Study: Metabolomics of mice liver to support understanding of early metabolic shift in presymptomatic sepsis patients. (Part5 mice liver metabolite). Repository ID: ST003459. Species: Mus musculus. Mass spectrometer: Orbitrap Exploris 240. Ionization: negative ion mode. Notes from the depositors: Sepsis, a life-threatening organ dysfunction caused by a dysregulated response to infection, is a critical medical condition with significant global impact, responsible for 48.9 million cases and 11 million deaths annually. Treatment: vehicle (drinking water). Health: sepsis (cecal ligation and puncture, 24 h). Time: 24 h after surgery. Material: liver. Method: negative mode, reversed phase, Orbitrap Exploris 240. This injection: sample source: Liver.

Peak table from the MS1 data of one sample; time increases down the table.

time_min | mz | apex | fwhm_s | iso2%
12.90 | 146.884 | 3.8e4 | 57 | -
12.90 | 251.915 | 3.4e4 | 27 | -
12.90 | 309.174 | 3.3e4 | 11 | -
12.91 | 500.785 | 4.5e4 | 7 | -
12.91 | 218.868 | 3.6e4 | 12 | -
12.91 | 228.897 | 3.6e4 | 16 | -
12.91 | 367.877 | 3.5e4 | 15 | -
12.92 | 410.812 | 5.5e4 | 15 | -
12.92 | 328.891 | 4.0e4 | 13 | -
12.94 | 171.947 | 6.1e4 | 37 | -
12.94 | 174.951 | 4.6e4 | 46 | -
12.94 | 201.867 | 3.7e4 | 8 | -
12.94 | 195.855 | 3.5e4 | 17 | -
12.95 | 219.951 | 1.3e5 | 23 | -
12.95 | 102.934 | 9.3e4 | 13 | -
12.95 | 302.874 | 4.8e4 | 84 | -
12.95 | 679.705 | 4.5e4 | 25 | -
12.95 | 466.795 | 3.8e4 | 7 | -
12.95 | 141.936 | 3.6e4 | 5 | -
12.95 | 561.866 | 3.3e4 | 9 | -
12.96 | 597.789 | 4.2e4 | 9 | -
12.96 | 507.876 | 3.2e4 | 33 | -
12.98 | 223.901 | 1.2e5 | 10 | -
12.98 | 289.895 | 4.3e4 | 77 | -
12.98 | 518.831 | 3.6e4 | 12 | -
12.99 | 458.130 | 4.5e4 | 5 | -
12.99 | 199.887 | 4.3e4 | 20 | -
12.99 | 455.786 | 3.5e4 | 26 | -
12.99 | 202.929 | 3.3e4 | 3 | -
13.00 | 526.137 | 6.2e4 | 7 | -
13.00 | 464.803 | 3.7e4 | 36 | -
13.00 | 517.241 | 3.4e4 | 5 | -
13.01 | 487.170 | 9.1e4 | 6 | -
13.01 | 536.166 | 7.2e4 | 6 | -
13.01 | 429.267 | 4.7e4 | 5 | -
13.01 | 528.134 | 4.0e4 | 5 | -
13.01 | 274.960 | 3.9e4 | 38 | -
13.02 | 766.053 | 1.0e5 | 5 | 34
13.02 | 756.025 | 5.4e4 | 6 | -
13.02 | 624.707 | 4.0e4 | 19 | -
13.02 | 620.123 | 3.5e4 | 5 | -
13.03 | 474.193 | 1.4e5 | 8 | -
13.03 | 477.141 | 1.2e5 | 7 | 37
13.04 | 546.194 | 3.6e4 | 5 | -
13.05 | 159.887 | 3.4e4 | 5 | -
13.06 | 372.901 | 4.4e4 | 7 | -
13.06 | 130.984 | 3.3e4 | 25 | -
13.07 | 147.935 | 4.0e4 | 28 | -
13.07 | 669.749 | 3.7e4 | 7 | -
13.07 | 414.851 | 3.5e4 | 15 | -
13.07 | 256.868 | 3.4e4 | 16 | -
13.08 | 553.876 | 3.3e4 | 22 | -
13.10 | 265.148 | 4.1e4 | 14 | -
13.10 | 786.673 | 3.7e4 | 8 | -
13.10 | 538.801 | 3.4e4 | 9 | -
13.11 | 235.827 | 5.3e4 | 7 | -
13.11 | 181.907 | 4.1e4 | 29 | -
13.11 | 312.837 | 3.4e4 | 5 | -
13.11 | 561.865 | 3.4e4 | 3 | -
13.13 | 219.951 | 1.3e5 | 14 | -
13.13 | 410.812 | 4.6e4 | 47 | -
13.13 | 611.717 | 4.0e4 | 34 | -
13.13 | 556.720 | 3.9e4 | 28 | -
13.14 | 223.901 | 1.4e5 | 26 | -
13.14 | 407.879 | 4.3e4 | 25 | -
13.14 | 184.890 | 3.8e4 | 17 | -
13.15 | 451.808 | 5.2e4 | 16 | -
13.15 | 233.890 | 4.4e4 | 87 | -
13.15 | 541.824 | 4.1e4 | 13 | -
13.15 | 657.717 | 3.6e4 | 16 | -
13.15 | 522.776 | 3.5e4 | 16 | -
13.18 | 318.798 | 4.0e4 | 20 | -
13.18 | 544.819 | 3.9e4 | 27 | -
13.18 | 159.887 | 3.7e4 | 5 | -
13.18 | 228.897 | 3.3e4 | 7 | -
13.18 | 318.872 | 3.3e4 | 5 | -
13.19 | 278.890 | 4.7e4 | 94 | -
13.19 | 265.148 | 4.3e4 | 32 | -
13.19 | 450.843 | 3.7e4 | 5 | -
13.19 | 579.815 | 3.4e4 | 12 | -
13.19 | 202.929 | 3.2e4 | 13 | -
13.19 | 186.853 | 3.2e4 | 8 | -
13.21 | 219.845 | 5.0e4 | 87 | -
13.21 | 263.866 | 4.5e4 | 40 | -
13.21 | 325.906 | 3.4e4 | 11 | -
13.22 | 102.934 | 8.3e4 | 9 | -
13.23 | 372.901 | 3.9e4 | 11 | -
13.24 | 266.896 | 4.0e4 | 10 | -
13.24 | 288.936 | 4.0e4 | 37 | -
13.24 | 349.903 | 3.8e4 | 27 | -
13.24 | 667.704 | 3.7e4 | 11 | -
13.24 | 657.717 | 3.5e4 | 4 | -
13.25 | 304.915 | 4.8e4 | 16 | -
13.25 | 527.808 | 4.3e4 | 18 | -
13.25 | 679.705 | 4.3e4 | 8 | -
13.25 | 156.895 | 4.0e4 | 55 | -
13.25 | 251.914 | 3.5e4 | 6 | -
13.25 | 114.949 | 3.5e4 | 8 | -
13.26 | 175.962 | 6.9e4 | 15 | -
13.27 | 349.867 | 6.6e4 | 16 | -
13.28 | 147.939 | 4.3e4 | 26 | -
13.28 | 187.873 | 4.0e4 | 7 | -
13.28 | 672.781 | 3.8e4 | 18 | -
13.28 | 123.911 | 3.6e4 | 11 | -
13.29 | 557.871 | 4.4e4 | 111 | -
13.29 | 365.884 | 4.0e4 | 21 | -
13.29 | 367.877 | 3.8e4 | 7 | -
13.29 | 248.922 | 3.3e4 | 17 | -
13.30 | 474.781 | 4.3e4 | 48 | -
13.30 | 489.825 | 3.9e4 | 7 | -
13.32 | 199.887 | 4.3e4 | 12 | -
13.32 | 168.836 | 4.1e4 | 7 | -
13.32 | 250.884 | 4.0e4 | 37 | -
13.32 | 407.879 | 3.6e4 | 10 | -
13.32 | 398.887 | 3.5e4 | 23 | -
13.33 | 149.004 | 3.6e4 | 24 | -
13.34 | 212.921 | 5.0e4 | 6 | -
13.34 | 778.711 | 4.7e4 | 25 | -
13.34 | 294.880 | 4.1e4 | 37 | -
13.34 | 579.811 | 3.4e4 | 8 | -
13.35 | 102.933 | 8.5e4 | 11 | -
13.35 | 157.863 | 3.7e4 | 11 | -
13.35 | 193.839 | 3.5e4 | 18 | -
13.35 | 191.946 | 3.3e4 | 13 | -
13.35 | 256.921 | 3.2e4 | 5 | -
13.36 | 148.939 | 3.9e4 | 3 | -
13.36 | 166.994 | 3.8e4 | 6 | -
13.36 | 266.896 | 3.6e4 | 9 | -
13.38 | 290.890 | 4.4e4 | 26 | -
13.38 | 184.890 | 3.7e4 | 21 | -
13.39 | 327.831 | 4.4e4 | 47 | -
13.39 | 466.795 | 3.6e4 | 49 | -
13.40 | 155.897 | 3.4e4 | 19 | -
13.41 | 262.858 | 3.4e4 | 9 | -
13.41 | 178.904 | 3.3e4 | 14 | -
13.41 | 327.906 | 3.3e4 | 14 | -
13.43 | 131.944 | 4.5e4 | 26 | -
13.44 | 312.836 | 5.3e4 | 7 | -
13.44 | 201.866 | 3.6e4 | 16 | -
13.45 | 186.888 | 3.5e4 | 5 | -
13.46 | 244.884 | 3.5e4 | 21 | -
13.46 | 525.773 | 3.4e4 | 6 | -
13.47 | 362.941 | 5.4e4 | 148 | -
13.48 | 657.717 | 3.9e4 | 16 | -
13.48 | 455.786 | 3.7e4 | 13 | -
13.50 | 159.887 | 3.4e4 | 20 | -
13.50 | 284.878 | 3.2e4 | 11 | -
13.51 | 288.937 | 4.6e4 | 13 | -
13.51 | 209.919 | 4.5e4 | 6 | -
13.51 | 390.873 | 4.5e4 | 28 | -
13.51 | 344.864 | 3.4e4 | 16 | -
13.52 | 462.877 | 5.7e4 | 17 | -
13.52 | 342.854 | 3.8e4 | 17 | -
13.52 | 325.907 | 3.2e4 | 11 | -
13.53 | 212.921 | 5.0e4 | 13 | -
13.53 | 134.988 | 3.4e4 | 7 | -
13.53 | 141.936 | 3.2e4 | 15 | -
13.55 | 206.855 | 4.9e4 | 79 | -
13.56 | 191.932 | 5.4e4 | 55 | -
13.56 | 270.971 | 4.9e4 | 102 | -
13.56 | 204.018 | 4.7e4 | 61 | -
13.56 | 669.749 | 3.9e4 | 17 | -
13.56 | 100.953 | 3.8e4 | 11 | -
13.57 | 349.903 | 4.5e4 | 9 | -
13.57 | 619.766 | 4.3e4 | 27 | -
13.57 | 294.880 | 4.1e4 | 28 | -
13.57 | 468.816 | 3.6e4 | 56 | -
13.57 | 147.935 | 3.5e4 | 11 | -
13.57 | 181.907 | 3.2e4 | 7 | -
13.58 | 327.831 | 4.4e4 | 12 | -
13.59 | 223.902 | 1.2e5 | 26 | -
13.59 | 604.792 | 5.4e4 | 50 | -
13.59 | 527.808 | 4.3e4 | 5 | -
13.59 | 860.678 | 3.2e4 | 7 | -
13.60 | 309.857 | 5.1e4 | 49 | -
13.60 | 146.884 | 4.5e4 | 53 | -
13.60 | 518.831 | 4.5e4 | 40 | -
13.60 | 198.932 | 4.4e4 | 67 | -
13.60 | 142.929 | 4.1e4 | 6 | -
13.60 | 86.947 | 3.9e4 | 14 | -
13.60 | 256.867 | 3.6e4 | 57 | -
13.61 | 193.839 | 4.7e4 | 37 | -
13.61 | 544.819 | 3.8e4 | 8 | -
13.63 | 251.938 | 4.8e4 | 151 | -
13.65 | 274.960 | 4.4e4 | 58 | -
13.65 | 218.868 | 4.2e4 | 11 | -
13.65 | 582.881 | 4.1e4 | 41 | -
13.65 | 464.164 | 3.9e4 | 30 | -
13.65 | 276.896 | 3.6e4 | 25 | -
13.65 | 238.858 | 3.6e4 | 15 | -
13.66 | 102.934 | 8.9e4 | 17 | -
13.66 | 218.952 | 3.9e4 | 56 | -
13.66 | 398.886 | 3.7e4 | 7 | -
13.66 | 325.907 | 3.6e4 | 14 | -
13.66 | 248.922 | 3.4e4 | 28 | -
13.67 | 184.890 | 4.2e4 | 24 | -
13.67 | 407.879 | 4.0e4 | 14 | -
13.67 | 186.934 | 3.7e4 | 16 | -
13.67 | 159.887 | 3.3e4 | 9 | -
13.68 | 231.871 | 4.0e4 | 84 | -
